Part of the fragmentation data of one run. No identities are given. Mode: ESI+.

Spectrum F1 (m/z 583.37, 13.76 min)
| m/z | rel. int. |
|---|---|
| 211.1416 | 4 |
| 213.1490 | 3 |
| 229.1042 | 4 |
| 231.1757 | 7 |
| 303.2433 | 4 |
| 335.2405 | 18 |
| 337.3165 | 12 |
| 353.2590 | 4 |
| 365.2106 | 3 |
| 393.2639 | 3 |
| 395.3199 | 3 |
| 473.3613 | 19 |
| 474.3073 | 3 |
| 491.3755 | 50 |
| 492.3979 | 10 |
| 499.3823 | 5 |
| 509.3908 | 12 |
| 513.2428 | 5 |
| 527.3842 | 3 |
| 547.4602 | 4 |
| 565.3630 | 100 |
| 566.3896 | 21 |

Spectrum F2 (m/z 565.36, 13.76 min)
| m/z | rel. int. |
|---|---|
| 221.1650 | 4 |
| 223.1994 | 4 |
| 237.1630 | 5 |
| 263.2558 | 4 |
| 293.1033 | 5 |
| 335.3063 | 4 |
| 337.3203 | 6 |
| 367.2778 | 4 |
| 393.3596 | 4 |
| 405.4379 | 5 |
| 445.4234 | 4 |
| 449.3942 | 4 |
| 456.6592 | 3 |
| 473.3412 | 50 |
| 474.3935 | 6 |
| 491.4504 | 100 |
| 492.4296 | 14 |
| 509.3289 | 44 |
| 521.4498 | 4 |
| 523.2090 | 4 |
| 529.4739 | 8 |
| 547.3795 | 13 |

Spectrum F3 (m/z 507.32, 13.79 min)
| m/z | rel. int. |
|---|---|
| 155.0585 | 7 |
| 170.9851 | 8 |
| 199.0889 | 8 |
| 215.0615 | 7 |
| 243.0977 | 26 |
| 259.0261 | 9 |
| 287.1783 | 7 |
| 381.1565 | 100 |
| 382.2335 | 24 |
| 421.1786 | 57 |
| 422.1947 | 14 |
| 435.1665 | 6 |
| 447.3428 | 4 |

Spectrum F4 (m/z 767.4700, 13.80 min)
| m/z | rel. int. |
|---|---|
| 489.2313 | 100 |
| 490.2866 | 23 |
| 519.2596 | 62 |
| 520.2808 | 14 |
| 587.4109 | 6 |

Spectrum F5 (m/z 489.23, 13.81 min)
| m/z | rel. int. |
|---|---|
| 185.0549 | 81 |
| 203.1550 | 28 |
| 241.1013 | 21 |
| 243.0514 | 100 |
| 259.0736 | 4 |
| 301.1317 | 5 |
| 327.3145 | 16 |
| 381.1737 | 6 |
| 415.0145 | 7 |
| 458.4319 | 3 |

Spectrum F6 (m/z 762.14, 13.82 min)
| m/z | rel. int. |
|---|---|
| 305.2722 | 4 |
| 335.2977 | 62 |
| 337.2982 | 9 |
| 473.3644 | 6 |
| 491.3999 | 11 |
| 565.3595 | 21 |
| 583.3879 | 100 |
| 727.4172 | 13 |

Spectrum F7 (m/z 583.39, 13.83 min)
| m/z | rel. int. |
|---|---|
| 197.0389 | 4 |
| 213.2305 | 6 |
| 229.2219 | 8 |
| 231.1479 | 6 |
| 261.0515 | 5 |
| 311.3586 | 5 |
| 335.2521 | 21 |
| 337.3500 | 12 |
| 339.3045 | 4 |
| 353.2992 | 4 |
| 367.3721 | 5 |
| 375.3215 | 6 |
| 379.3217 | 4 |
| 381.3287 | 5 |
| 421.3524 | 5 |
| 473.3181 | 27 |
| 491.3730 | 82 |
| 499.3145 | 9 |
| 509.3870 | 19 |
| 513.3725 | 4 |
| 547.5048 | 7 |
| 565.3560 | 100 |

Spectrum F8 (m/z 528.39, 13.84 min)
| m/z | rel. int. |
|---|---|
| 198.0611 | 15 |
| 315.2303 | 4 |
| 329.2462 | 5 |
| 331.2423 | 15 |
| 343.2124 | 5 |
| 355.1917 | 8 |
| 356.2263 | 10 |
| 357.1995 | 4 |
| 371.2095 | 93 |
| 372.2134 | 23 |
| 403.2613 | 4 |
| 457.1508 | 4 |
| 472.2651 | 41 |
| 473.3660 | 14 |
| 498.3018 | 46 |
| 499.3011 | 17 |
| 509.3532 | 4 |
| 512.4158 | 26 |
| 513.2982 | 100 |
| 514.3050 | 32 |

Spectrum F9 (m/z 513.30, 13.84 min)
| m/z | rel. int. |
|---|---|
| 181.9703 | 3 |
| 316.2566 | 5 |
| 329.1271 | 21 |
| 330.2892 | 3 |
| 341.2215 | 5 |
| 343.3278 | 9 |
| 355.2490 | 11 |
| 356.1294 | 5 |
| 456.2240 | 3 |
| 457.2788 | 8 |
| 482.3654 | 4 |
| 497.3377 | 36 |
| 498.2617 | 100 |
| 499.3940 | 36 |

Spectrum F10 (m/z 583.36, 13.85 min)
| m/z | rel. int. |
|---|---|
| 211.1260 | 3 |
| 213.2047 | 5 |
| 229.1879 | 7 |
| 231.1184 | 9 |
| 333.2657 | 4 |
| 335.2265 | 20 |
| 337.2922 | 12 |
| 353.2311 | 4 |
| 381.3599 | 4 |
| 407.1212 | 3 |
| 455.3071 | 4 |
| 473.3826 | 18 |
| 474.3384 | 4 |
| 491.3666 | 45 |
| 492.3949 | 12 |
| 499.2932 | 4 |
| 509.4597 | 14 |
| 527.3676 | 5 |
| 547.4554 | 4 |
| 555.3214 | 3 |
| 565.3609 | 100 |
| 566.3841 | 17 |

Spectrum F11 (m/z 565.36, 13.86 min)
| m/z | rel. int. |
|---|---|
| 249.0466 | 4 |
| 281.1814 | 5 |
| 307.2551 | 4 |
| 335.3950 | 7 |
| 337.1121 | 4 |
| 403.2983 | 4 |
| 417.3561 | 4 |
| 421.4741 | 6 |
| 429.4703 | 4 |
| 455.3388 | 9 |
| 473.4031 | 65 |
| 474.2889 | 6 |
| 481.5867 | 4 |
| 491.4155 | 100 |
| 492.5063 | 13 |
| 495.6001 | 4 |
| 505.3557 | 6 |
| 509.4850 | 50 |
| 510.4919 | 6 |
| 529.5219 | 7 |
| 547.3796 | 23 |
| 548.4688 | 6 |

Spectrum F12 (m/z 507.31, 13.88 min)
| m/z | rel. int. |
|---|---|
| 155.0905 | 6 |
| 171.0715 | 7 |
| 199.0382 | 5 |
| 215.0357 | 3 |
| 227.0302 | 3 |
| 243.1355 | 21 |
| 244.1175 | 4 |
| 259.0119 | 8 |
| 287.1939 | 9 |
| 381.1300 | 100 |
| 382.2801 | 20 |
| 421.2425 | 61 |
| 422.3459 | 12 |
| 435.2648 | 5 |
| 488.1570 | 4 |
| 489.2030 | 4 |

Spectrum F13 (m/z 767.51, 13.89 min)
| m/z | rel. int. |
|---|---|
| 489.2073 | 100 |
| 490.2019 | 22 |
| 519.2665 | 64 |
| 520.3905 | 13 |
| 587.4178 | 6 |

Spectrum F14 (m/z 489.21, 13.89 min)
| m/z | rel. int. |
|---|---|
| 184.8906 | 11 |
| 204.0184 | 6 |
| 241.2808 | 57 |
| 242.9927 | 100 |
| 243.9073 | 13 |
| 259.1445 | 5 |
| 271.1339 | 31 |
| 272.2130 | 6 |
| 327.2039 | 4 |
| 328.1257 | 3 |
| 381.3139 | 7 |
| 398.4037 | 14 |
| 458.2203 | 9 |
| 460.3719 | 15 |

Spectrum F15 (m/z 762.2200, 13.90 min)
| m/z | rel. int. |
|---|---|
| 305.2077 | 4 |
| 335.2133 | 65 |
| 337.2643 | 10 |
| 473.3534 | 5 |
| 491.4468 | 10 |
| 565.4361 | 20 |
| 583.3495 | 100 |
| 727.4130 | 11 |
| 745.1735 | 4 |

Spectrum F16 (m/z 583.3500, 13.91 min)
| m/z | rel. int. |
|---|---|
| 231.1190 | 8 |
| 283.2639 | 5 |
| 297.1871 | 8 |
| 307.1933 | 5 |
| 317.3290 | 8 |
| 333.2999 | 5 |
| 335.2574 | 18 |
| 337.2547 | 12 |
| 381.3849 | 5 |
| 393.2634 | 5 |
| 399.3033 | 5 |
| 421.3181 | 9 |
| 457.3026 | 5 |
| 473.4109 | 24 |
| 491.4273 | 73 |
| 499.3369 | 5 |
| 509.3505 | 32 |
| 527.4367 | 6 |
| 537.3385 | 7 |
| 541.4178 | 6 |
| 547.4178 | 7 |
| 565.3469 | 100 |

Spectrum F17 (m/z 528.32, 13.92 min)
| m/z | rel. int. |
|---|---|
| 198.1668 | 13 |
| 315.1971 | 6 |
| 329.1696 | 6 |
| 331.2630 | 16 |
| 341.2308 | 4 |
| 343.2493 | 8 |
| 355.2250 | 6 |
| 356.1844 | 14 |
| 357.3625 | 4 |
| 371.2328 | 99 |
| 372.2347 | 25 |
| 472.2270 | 38 |
| 473.3187 | 13 |
| 498.2376 | 38 |
| 499.3801 | 16 |
| 510.2186 | 4 |
| 512.4158 | 25 |
| 513.3439 | 100 |
| 514.2826 | 33 |
| 528.3130 | 21 |

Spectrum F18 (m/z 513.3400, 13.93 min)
| m/z | rel. int. |
|---|---|
| 182.0670 | 4 |
| 315.2207 | 4 |
| 316.1855 | 5 |
| 329.2336 | 9 |
| 343.2593 | 7 |
| 355.2407 | 8 |
| 356.2573 | 5 |
| 357.2170 | 4 |
| 456.2128 | 4 |
| 457.4075 | 9 |
| 482.3434 | 4 |
| 496.5060 | 6 |
| 497.3503 | 35 |
| 498.3227 | 100 |
| 499.3469 | 34 |

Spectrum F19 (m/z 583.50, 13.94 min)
| m/z | rel. int. |
|---|---|
| 211.0892 | 4 |
| 213.1142 | 4 |
| 229.1689 | 6 |
| 231.0795 | 8 |
| 335.1982 | 20 |
| 337.2462 | 12 |
| 393.2971 | 5 |
| 455.3583 | 4 |
| 459.3182 | 4 |
| 473.3888 | 16 |
| 474.3994 | 5 |
| 491.3286 | 54 |
| 492.3796 | 16 |
| 499.3663 | 6 |
| 509.4233 | 13 |
| 510.3425 | 6 |
| 513.3618 | 4 |
| 541.2874 | 4 |
| 547.3643 | 4 |
| 555.2675 | 4 |
| 565.3559 | 100 |
| 566.3317 | 26 |

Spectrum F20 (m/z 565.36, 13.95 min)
| m/z | rel. int. |
|---|---|
| 209.1453 | 8 |
| 211.1691 | 5 |
| 251.1574 | 7 |
| 305.2542 | 5 |
| 325.0807 | 4 |
| 335.2297 | 6 |
| 373.2964 | 6 |
| 381.3970 | 5 |
| 389.2717 | 4 |
| 417.2318 | 6 |
| 455.3845 | 7 |
| 463.3507 | 8 |
| 473.5209 | 43 |
| 474.4389 | 9 |
| 481.3639 | 6 |
| 491.3329 | 100 |
| 492.4233 | 19 |
| 509.4126 | 32 |
| 510.4485 | 8 |
| 529.5496 | 6 |
| 547.3205 | 12 |
| 548.3918 | 9 |

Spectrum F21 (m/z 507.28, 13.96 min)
| m/z | rel. int. |
|---|---|
| 154.9339 | 5 |
| 170.9551 | 8 |
| 198.9989 | 4 |
| 215.1241 | 4 |
| 227.0297 | 3 |
| 243.1247 | 20 |
| 259.0954 | 9 |
| 287.0668 | 6 |
| 381.1226 | 100 |
| 382.1244 | 19 |
| 421.2170 | 58 |
| 422.2445 | 16 |
| 507.2824 | 8 |

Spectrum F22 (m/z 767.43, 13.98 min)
| m/z | rel. int. |
|---|---|
| 489.1988 | 100 |
| 490.1754 | 24 |
| 519.2448 | 60 |
| 520.2526 | 13 |
| 587.3908 | 8 |

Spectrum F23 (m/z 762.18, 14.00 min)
| m/z | rel. int. |
|---|---|
| 305.1953 | 4 |
| 335.2045 | 66 |
| 337.3387 | 11 |
| 473.3816 | 4 |
| 491.3410 | 13 |
| 509.4473 | 4 |
| 565.4388 | 22 |
| 583.3913 | 100 |
| 727.3389 | 12 |

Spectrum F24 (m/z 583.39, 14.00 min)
| m/z | rel. int. |
|---|---|
| 185.1416 | 5 |
| 186.9618 | 6 |
| 229.1465 | 6 |
| 231.1285 | 8 |
| 241.1089 | 6 |
| 255.2613 | 7 |
| 325.1434 | 7 |
| 335.2780 | 19 |
| 337.3079 | 12 |
| 353.3274 | 7 |
| 361.2207 | 5 |
| 381.3043 | 6 |
| 421.2546 | 9 |
| 445.2944 | 5 |
| 455.3484 | 7 |
| 473.3140 | 23 |
| 491.3941 | 75 |
| 499.3725 | 8 |
| 509.3735 | 27 |
| 513.5402 | 6 |
| 547.5043 | 8 |
| 565.4141 | 100 |

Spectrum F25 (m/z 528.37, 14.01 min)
| m/z | rel. int. |
|---|---|
| 198.0382 | 11 |
| 315.1636 | 6 |
| 329.1863 | 6 |
| 331.2449 | 12 |
| 341.2545 | 4 |
| 343.1790 | 4 |
| 355.1027 | 7 |
| 356.1918 | 14 |
| 357.1938 | 4 |
| 371.2044 | 88 |
| 372.3180 | 22 |
| 472.2774 | 37 |
| 473.3528 | 14 |
| 498.2991 | 38 |
| 499.2942 | 16 |
| 512.2691 | 16 |
| 513.3090 | 100 |
| 514.3187 | 40 |

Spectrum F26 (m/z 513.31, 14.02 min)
| m/z | rel. int. |
|---|---|
| 198.1618 | 4 |
| 315.1606 | 3 |
| 316.3126 | 5 |
| 329.2087 | 15 |
| 330.3033 | 3 |
| 342.1731 | 3 |
| 343.2469 | 10 |
| 355.2052 | 9 |
| 357.3190 | 4 |
| 457.3211 | 4 |
| 458.2661 | 5 |
| 482.3415 | 4 |
| 496.2273 | 4 |
| 497.2584 | 35 |
| 498.2564 | 100 |
| 499.2975 | 35 |

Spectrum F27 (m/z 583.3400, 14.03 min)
| m/z | rel. int. |
|---|---|
| 211.2267 | 3 |
| 213.2072 | 5 |
| 229.2157 | 7 |
| 231.2567 | 8 |
| 335.2742 | 19 |
| 337.3396 | 12 |
| 379.3135 | 4 |
| 395.4042 | 4 |
| 421.3134 | 4 |
| 459.3015 | 3 |
| 473.2952 | 19 |
| 474.4200 | 5 |
| 491.3622 | 52 |
| 492.4434 | 12 |
| 499.4588 | 4 |
| 509.3859 | 19 |
| 527.4022 | 5 |
| 547.3173 | 4 |
| 555.3596 | 4 |
| 565.3583 | 100 |
| 566.3715 | 19 |

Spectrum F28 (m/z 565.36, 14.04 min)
| m/z | rel. int. |
|---|---|
| 209.0281 | 4 |
| 211.1374 | 6 |
| 229.1690 | 7 |
| 295.2284 | 6 |
| 305.2150 | 6 |
| 307.1071 | 6 |
| 309.2450 | 4 |
| 321.2491 | 6 |
| 335.3135 | 8 |
| 375.3105 | 6 |
| 391.2397 | 3 |
| 435.3061 | 4 |
| 473.3307 | 60 |
| 474.2645 | 7 |
| 491.3354 | 100 |
| 492.4614 | 14 |
| 495.5730 | 9 |
| 509.3736 | 37 |
| 510.6080 | 8 |
| 529.3643 | 4 |
| 547.5031 | 13 |
| 548.4412 | 6 |

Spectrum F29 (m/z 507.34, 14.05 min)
| m/z | rel. int. |
|---|---|
| 155.0424 | 5 |
| 170.9784 | 7 |
| 199.0581 | 4 |
| 243.0166 | 24 |
| 259.0929 | 7 |
| 287.1891 | 8 |
| 381.2483 | 100 |
| 382.2725 | 20 |
| 421.1543 | 52 |
| 422.2250 | 10 |
| 435.2650 | 7 |
| 447.3127 | 5 |

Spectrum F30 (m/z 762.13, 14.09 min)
| m/z | rel. int. |
|---|---|
| 305.2056 | 5 |
| 335.2072 | 62 |
| 337.2421 | 9 |
| 473.4859 | 6 |
| 491.4005 | 11 |
| 509.2655 | 4 |
| 565.3616 | 21 |
| 583.3870 | 100 |
| 727.2483 | 12 |

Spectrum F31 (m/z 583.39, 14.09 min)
| m/z | rel. int. |
|---|---|
| 211.1333 | 5 |
| 229.2438 | 6 |
| 279.2227 | 5 |
| 307.1201 | 5 |
| 319.3952 | 5 |
| 333.2496 | 5 |
| 335.2044 | 13 |
| 337.3511 | 10 |
| 353.2571 | 6 |
| 403.3052 | 5 |
| 407.3143 | 5 |
| 429.3539 | 4 |
| 459.3730 | 4 |
| 473.3644 | 30 |
| 487.3959 | 6 |
| 491.3203 | 69 |
| 499.4949 | 6 |
| 509.4930 | 20 |
| 513.4374 | 6 |
| 541.3978 | 5 |
| 547.4650 | 6 |
| 565.3933 | 100 |

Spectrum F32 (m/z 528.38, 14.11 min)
| m/z | rel. int. |
|---|---|
| 198.0582 | 14 |
| 315.2466 | 5 |
| 316.3096 | 3 |
| 329.1975 | 6 |
| 331.1893 | 12 |
| 341.1612 | 4 |
| 343.2076 | 5 |
| 355.1750 | 6 |
| 356.2877 | 13 |
| 357.3358 | 4 |
| 371.2277 | 98 |
| 372.2187 | 26 |
| 472.2088 | 41 |
| 473.3116 | 13 |
| 498.2854 | 42 |
| 499.2950 | 18 |
| 510.2528 | 3 |
| 512.3558 | 25 |
| 513.3315 | 100 |
| 514.3704 | 40 |

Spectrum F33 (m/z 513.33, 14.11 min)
| m/z | rel. int. |
|---|---|
| 198.1303 | 5 |
| 315.3247 | 3 |
| 316.1771 | 6 |
| 329.2093 | 11 |
| 330.1826 | 3 |
| 341.2956 | 5 |
| 343.2332 | 10 |
| 355.3217 | 8 |
| 356.2309 | 4 |
| 357.3060 | 4 |
| 456.3017 | 4 |
| 457.2740 | 6 |
| 482.2859 | 7 |
| 483.2906 | 6 |
| 497.2268 | 27 |
| 498.2709 | 100 |
| 499.2932 | 34 |

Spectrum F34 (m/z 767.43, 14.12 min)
| m/z | rel. int. |
|---|---|
| 489.2423 | 100 |
| 490.3165 | 21 |
| 519.2319 | 55 |
| 520.3400 | 14 |
| 587.4967 | 5 |

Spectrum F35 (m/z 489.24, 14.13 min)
| m/z | rel. int. |
|---|---|
| 184.8965 | 9 |
| 200.8904 | 4 |
| 203.0685 | 5 |
| 204.2211 | 4 |
| 241.1156 | 14 |
| 241.9890 | 5 |
| 243.0888 | 100 |
| 271.0898 | 16 |
| 327.1584 | 12 |
| 341.3051 | 4 |
| 399.0067 | 6 |

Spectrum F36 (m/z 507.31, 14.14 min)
| m/z | rel. int. |
|---|---|
| 155.0211 | 7 |
| 171.1104 | 8 |
| 183.0048 | 3 |
| 199.1039 | 6 |
| 227.1782 | 4 |
| 243.0723 | 25 |
| 259.0659 | 8 |
| 287.2023 | 8 |
| 381.1815 | 100 |
| 382.2526 | 17 |
| 421.1502 | 65 |
| 422.1908 | 18 |
| 435.1755 | 7 |
| 447.2173 | 4 |
| 507.3133 | 10 |

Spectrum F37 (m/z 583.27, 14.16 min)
| m/z | rel. int. |
|---|---|
| 229.2257 | 4 |
| 231.0847 | 8 |
| 325.2266 | 3 |
| 333.2366 | 4 |
| 335.2853 | 14 |
| 337.3024 | 9 |
| 353.2852 | 3 |
| 381.1813 | 3 |
| 455.4926 | 3 |
| 459.3396 | 3 |
| 461.3652 | 3 |
| 473.3007 | 16 |
| 474.3011 | 3 |
| 485.2939 | 4 |
| 491.3799 | 47 |
| 492.4909 | 8 |
| 499.2465 | 5 |
| 509.3406 | 16 |
| 513.3386 | 3 |
| 547.4239 | 6 |
| 565.3491 | 100 |
| 566.4505 | 15 |

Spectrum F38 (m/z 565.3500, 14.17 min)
| m/z | rel. int. |
|---|---|
| 187.1629 | 4 |
| 211.2202 | 6 |
| 213.1933 | 7 |
| 261.1078 | 4 |
| 283.1624 | 5 |
| 299.2177 | 5 |
| 325.2516 | 4 |
| 335.1305 | 12 |
| 337.0804 | 5 |
| 367.3271 | 4 |
| 387.1379 | 6 |
| 397.4323 | 4 |
| 455.3110 | 10 |
| 473.3334 | 47 |
| 474.3686 | 14 |
| 491.4109 | 100 |
| 492.2892 | 11 |
| 509.2844 | 40 |
| 510.2437 | 7 |
| 529.3428 | 7 |
| 546.6852 | 6 |
| 547.3583 | 21 |

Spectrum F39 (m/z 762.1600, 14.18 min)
| m/z | rel. int. |
|---|---|
| 305.2588 | 4 |
| 335.2595 | 59 |
| 337.2300 | 8 |
| 473.3952 | 6 |
| 491.3297 | 12 |
| 509.4880 | 4 |
| 565.3814 | 18 |
| 583.4384 | 100 |
| 727.2822 | 12 |

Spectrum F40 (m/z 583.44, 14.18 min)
| m/z | rel. int. |
|---|---|
| 227.1673 | 4 |
| 231.1412 | 4 |
| 239.1356 | 5 |
| 241.1510 | 5 |
| 267.2620 | 5 |
| 305.1641 | 4 |
| 335.1762 | 23 |
| 337.3128 | 17 |
| 339.3036 | 5 |
| 349.1497 | 4 |
| 367.3787 | 4 |
| 407.3077 | 7 |
| 421.2614 | 6 |
| 429.2415 | 5 |
| 435.3724 | 6 |
| 445.2980 | 4 |
| 473.4142 | 33 |
| 491.3104 | 74 |
| 499.3103 | 5 |
| 509.4668 | 20 |
| 527.5133 | 8 |
| 565.3603 | 100 |

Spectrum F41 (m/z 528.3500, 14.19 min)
| m/z | rel. int. |
|---|---|
| 198.0377 | 15 |
| 315.1826 | 6 |
| 316.2571 | 3 |
| 329.2521 | 5 |
| 331.2492 | 12 |
| 343.2176 | 5 |
| 355.1957 | 7 |
| 356.2001 | 16 |
| 357.3163 | 4 |
| 371.2689 | 100 |
| 372.2765 | 22 |
| 457.3077 | 5 |
| 472.1981 | 40 |
| 473.3034 | 13 |
| 498.2785 | 39 |
| 499.3369 | 15 |
| 512.2866 | 23 |
| 513.2789 | 93 |
| 514.2554 | 41 |

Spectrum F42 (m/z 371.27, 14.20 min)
| m/z | rel. int. |
|---|---|
| 198.0764 | 15 |
| 214.1385 | 4 |
| 341.1369 | 11 |
| 342.1433 | 4 |
| 355.1801 | 16 |
| 356.2057 | 100 |
| 357.3009 | 19 |

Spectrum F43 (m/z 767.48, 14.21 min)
| m/z | rel. int. |
|---|---|
| 489.2086 | 100 |
| 490.1949 | 19 |
| 519.2703 | 59 |
| 520.3618 | 12 |
| 587.4525 | 5 |

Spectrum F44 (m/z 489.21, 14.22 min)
| m/z | rel. int. |
|---|---|
| 156.1586 | 4 |
| 173.0617 | 7 |
| 185.0748 | 37 |
| 203.2228 | 16 |
| 241.0437 | 33 |
| 242.9958 | 100 |
| 243.9181 | 5 |
| 271.1275 | 22 |
| 311.3025 | 14 |
| 327.1650 | 8 |
| 328.0275 | 6 |
| 381.1643 | 7 |
| 385.3224 | 20 |

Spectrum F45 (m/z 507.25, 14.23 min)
| m/z | rel. int. |
|---|---|
| 155.0953 | 6 |
| 171.0688 | 11 |
| 199.0994 | 3 |
| 215.1258 | 4 |
| 243.1492 | 24 |
| 259.0928 | 7 |
| 287.2132 | 8 |
| 381.1434 | 100 |
| 382.1073 | 17 |
| 421.2177 | 70 |
| 422.2820 | 14 |
| 435.1794 | 5 |

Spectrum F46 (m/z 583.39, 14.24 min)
| m/z | rel. int. |
|---|---|
| 211.1599 | 5 |
| 213.1292 | 5 |
| 229.0863 | 7 |
| 231.1701 | 6 |
| 305.2877 | 5 |
| 333.1522 | 4 |
| 335.2670 | 18 |
| 337.2457 | 7 |
| 393.2957 | 5 |
| 461.3004 | 4 |
| 473.3587 | 22 |
| 474.3431 | 6 |
| 491.3740 | 52 |
| 492.4654 | 12 |
| 499.4522 | 5 |
| 509.3788 | 16 |
| 510.2978 | 4 |
| 513.3953 | 4 |
| 547.3762 | 5 |
| 555.4428 | 4 |
| 565.3886 | 100 |
| 566.3992 | 23 |

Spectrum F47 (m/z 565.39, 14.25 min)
| m/z | rel. int. |
|---|---|
| 265.2270 | 6 |
| 307.3063 | 5 |
| 333.0470 | 7 |
| 335.3337 | 6 |
| 337.2474 | 6 |
| 353.3323 | 7 |
| 391.3498 | 6 |
| 409.4362 | 4 |
| 445.3470 | 6 |
| 455.4022 | 5 |
| 473.4377 | 47 |
| 474.4354 | 7 |
| 491.3582 | 100 |
| 492.4960 | 10 |
| 495.3608 | 5 |
| 509.4081 | 32 |
| 510.3755 | 10 |
| 524.1060 | 5 |
| 529.4649 | 12 |
| 546.8456 | 5 |
| 547.6127 | 21 |
| 548.5115 | 4 |

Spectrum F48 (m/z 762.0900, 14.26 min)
| m/z | rel. int. |
|---|---|
| 305.2308 | 6 |
| 335.2194 | 63 |
| 337.2403 | 10 |
| 473.3548 | 5 |
| 491.3797 | 12 |
| 565.3932 | 24 |
| 583.4255 | 100 |
| 727.2740 | 14 |
| 745.2122 | 5 |

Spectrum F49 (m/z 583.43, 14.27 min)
| m/z | rel. int. |
|---|---|
| 213.1389 | 9 |
| 231.1774 | 10 |
| 311.3126 | 8 |
| 333.2684 | 7 |
| 335.3112 | 22 |
| 337.2704 | 11 |
| 351.2909 | 8 |
| 363.3456 | 6 |
| 367.2360 | 10 |
| 419.4195 | 7 |
| 421.2298 | 8 |
| 445.3627 | 6 |
| 459.4171 | 6 |
| 473.4274 | 32 |
| 491.4148 | 96 |
| 509.4235 | 22 |
| 513.3720 | 8 |
| 527.4003 | 6 |
| 529.5092 | 7 |
| 541.5019 | 6 |
| 547.4849 | 8 |
| 565.4408 | 100 |

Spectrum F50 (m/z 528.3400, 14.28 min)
| m/z | rel. int. |
|---|---|
| 198.0543 | 13 |
| 315.1381 | 6 |
| 329.1828 | 5 |
| 331.2687 | 12 |
| 341.1938 | 4 |
| 343.1830 | 4 |
| 355.2116 | 6 |
| 356.2231 | 13 |
| 357.3111 | 4 |
| 371.2297 | 85 |
| 372.2922 | 24 |
| 472.2089 | 35 |
| 473.2670 | 12 |
| 498.2484 | 38 |
| 499.2627 | 14 |
| 512.2628 | 17 |
| 513.2764 | 100 |
| 514.3136 | 34 |

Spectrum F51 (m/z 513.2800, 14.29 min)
| m/z | rel. int. |
|---|---|
| 184.1400 | 3 |
| 198.1674 | 4 |
| 315.1853 | 6 |
| 329.2454 | 13 |
| 343.2463 | 9 |
| 355.1560 | 8 |
| 356.2338 | 4 |
| 456.2901 | 3 |
| 457.3933 | 6 |
| 482.2275 | 6 |
| 483.3156 | 5 |
| 497.1897 | 31 |
| 498.2625 | 100 |
| 499.3199 | 33 |

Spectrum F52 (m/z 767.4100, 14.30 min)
| m/z | rel. int. |
|---|---|
| 489.2371 | 100 |
| 490.2734 | 22 |
| 519.2581 | 57 |
| 520.2946 | 14 |
| 587.5208 | 6 |

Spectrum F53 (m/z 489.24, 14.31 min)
| m/z | rel. int. |
|---|---|
| 185.0521 | 25 |
| 200.8601 | 9 |
| 203.0695 | 55 |
| 241.1227 | 68 |
| 243.1119 | 100 |
| 243.8967 | 25 |
| 259.1463 | 13 |
| 271.0789 | 20 |
| 272.1405 | 7 |
| 327.2389 | 64 |
| 432.7587 | 11 |
| 433.3629 | 23 |
| 471.1857 | 5 |

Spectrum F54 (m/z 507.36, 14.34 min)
| m/z | rel. int. |
|---|---|
| 155.0076 | 8 |
| 171.0676 | 7 |
| 199.1488 | 8 |
| 214.9019 | 7 |
| 243.0323 | 28 |
| 244.2979 | 4 |
| 259.1005 | 7 |
| 287.1972 | 9 |
| 381.1682 | 100 |
| 382.2266 | 17 |
| 421.1679 | 79 |
| 422.2885 | 23 |
| 435.1490 | 11 |
| 447.2827 | 6 |
| 474.2391 | 5 |
| 480.2501 | 3 |
| 488.3158 | 5 |

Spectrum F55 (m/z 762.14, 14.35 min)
| m/z | rel. int. |
|---|---|
| 305.1622 | 3 |
| 335.2114 | 58 |
| 337.3055 | 8 |
| 473.3107 | 5 |
| 491.4156 | 14 |
| 565.3569 | 22 |
| 583.4371 | 100 |
| 727.3978 | 9 |
| 745.1659 | 4 |

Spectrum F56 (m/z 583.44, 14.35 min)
| m/z | rel. int. |
|---|---|
| 201.0550 | 8 |
| 211.1198 | 6 |
| 213.1119 | 10 |
| 225.2033 | 6 |
| 229.0755 | 14 |
| 231.2151 | 7 |
| 335.3132 | 32 |
| 337.3170 | 14 |
| 355.2943 | 6 |
| 379.2857 | 9 |
| 395.3575 | 6 |
| 417.4113 | 6 |
| 441.4693 | 6 |
| 447.3668 | 6 |
| 473.4182 | 44 |
| 485.2891 | 6 |
| 491.4164 | 91 |
| 499.3040 | 6 |
| 509.4809 | 23 |
| 527.5076 | 9 |
| 547.2239 | 10 |
| 565.4639 | 100 |

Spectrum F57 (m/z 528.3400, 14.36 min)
| m/z | rel. int. |
|---|---|
| 198.1077 | 13 |
| 315.1799 | 5 |
| 329.1420 | 6 |
| 331.2743 | 15 |
| 332.2936 | 3 |
| 341.2838 | 3 |
| 343.2310 | 4 |
| 355.1879 | 8 |
| 356.2085 | 11 |
| 357.2998 | 4 |
| 371.2262 | 98 |
| 372.2579 | 25 |
| 457.2320 | 3 |
| 472.2714 | 38 |
| 473.2680 | 13 |
| 498.3162 | 38 |
| 499.3139 | 17 |
| 512.3458 | 21 |
| 513.3356 | 100 |
| 514.3397 | 36 |

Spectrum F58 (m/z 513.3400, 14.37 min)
| m/z | rel. int. |
|---|---|
| 316.2137 | 5 |
| 329.1340 | 13 |
| 341.3078 | 4 |
| 343.2486 | 12 |
| 355.2032 | 8 |
| 356.2980 | 4 |
| 456.1680 | 4 |
| 457.3286 | 7 |
| 482.2059 | 3 |
| 483.4406 | 3 |
| 497.1706 | 33 |
| 498.2728 | 100 |
| 499.2607 | 31 |

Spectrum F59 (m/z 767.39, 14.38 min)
| m/z | rel. int. |
|---|---|
| 489.2163 | 100 |
| 490.1987 | 22 |
| 519.2697 | 57 |
| 520.2882 | 14 |
| 587.4511 | 6 |

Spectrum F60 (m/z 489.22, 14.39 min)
| m/z | rel. int. |
|---|---|
| 184.9228 | 6 |
| 200.8234 | 15 |
| 203.0789 | 4 |
| 204.1892 | 6 |
| 241.0166 | 42 |
| 243.0092 | 100 |
| 244.1107 | 17 |
| 271.1564 | 9 |
| 319.0756 | 5 |
| 326.9573 | 15 |
| 340.8563 | 8 |
| 381.4305 | 8 |
| 393.0717 | 7 |

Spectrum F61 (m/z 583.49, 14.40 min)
| m/z | rel. int. |
|---|---|
| 229.1748 | 7 |
| 231.1488 | 10 |
| 309.3441 | 4 |
| 333.1414 | 6 |
| 335.2283 | 20 |
| 337.3578 | 9 |
| 353.3196 | 4 |
| 381.2680 | 4 |
| 389.1742 | 4 |
| 407.1580 | 5 |
| 473.3558 | 19 |
| 474.4238 | 5 |
| 491.3636 | 53 |
| 492.4542 | 13 |
| 509.3588 | 12 |
| 510.4265 | 5 |
| 513.3857 | 5 |
| 547.4520 | 6 |
| 555.3725 | 4 |
| 564.5103 | 5 |
| 565.3951 | 100 |
| 566.3972 | 27 |

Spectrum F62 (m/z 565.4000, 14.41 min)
| m/z | rel. int. |
|---|---|
| 199.2318 | 5 |
| 213.2504 | 7 |
| 223.0846 | 5 |
| 251.0339 | 6 |
| 307.2602 | 5 |
| 311.3582 | 5 |
| 335.2112 | 12 |
| 363.2707 | 5 |
| 377.3227 | 5 |
| 421.1664 | 6 |
| 431.3962 | 8 |
| 456.7048 | 6 |
| 473.4028 | 40 |
| 474.3625 | 8 |
| 491.4269 | 100 |
| 492.3358 | 18 |
| 509.4691 | 44 |
| 510.4459 | 5 |
| 524.1016 | 6 |
| 529.4203 | 8 |
| 547.4534 | 11 |
| 548.4395 | 12 |

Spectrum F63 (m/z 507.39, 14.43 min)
| m/z | rel. int. |
|---|---|
| 154.9799 | 7 |
| 171.0714 | 11 |
| 199.0641 | 7 |
| 215.0245 | 5 |
| 227.1904 | 4 |
| 243.0923 | 28 |
| 244.1199 | 3 |
| 259.0597 | 12 |
| 287.1713 | 12 |
| 381.2282 | 100 |
| 382.1743 | 17 |
| 421.1990 | 82 |
| 422.3011 | 12 |
| 435.3106 | 9 |
| 447.3197 | 6 |
| 449.2227 | 3 |
| 479.1596 | 5 |
| 480.1747 | 5 |
| 488.3476 | 3 |
| 489.3645 | 8 |
| 493.1877 | 3 |

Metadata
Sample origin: Picocystis sp.
Instrument: LTQ XL
Preparation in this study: Total lipid extracts of phytoplankton cultures analysed by LC-MS on an LTQ XL in positive ion mode.
Method: LTQ XL, positive mode
Extract: total lipid extract
Strain: SENEW1
Dataset: Eukaryotic marine phytoplankton cultures total lipid extracts positive mode
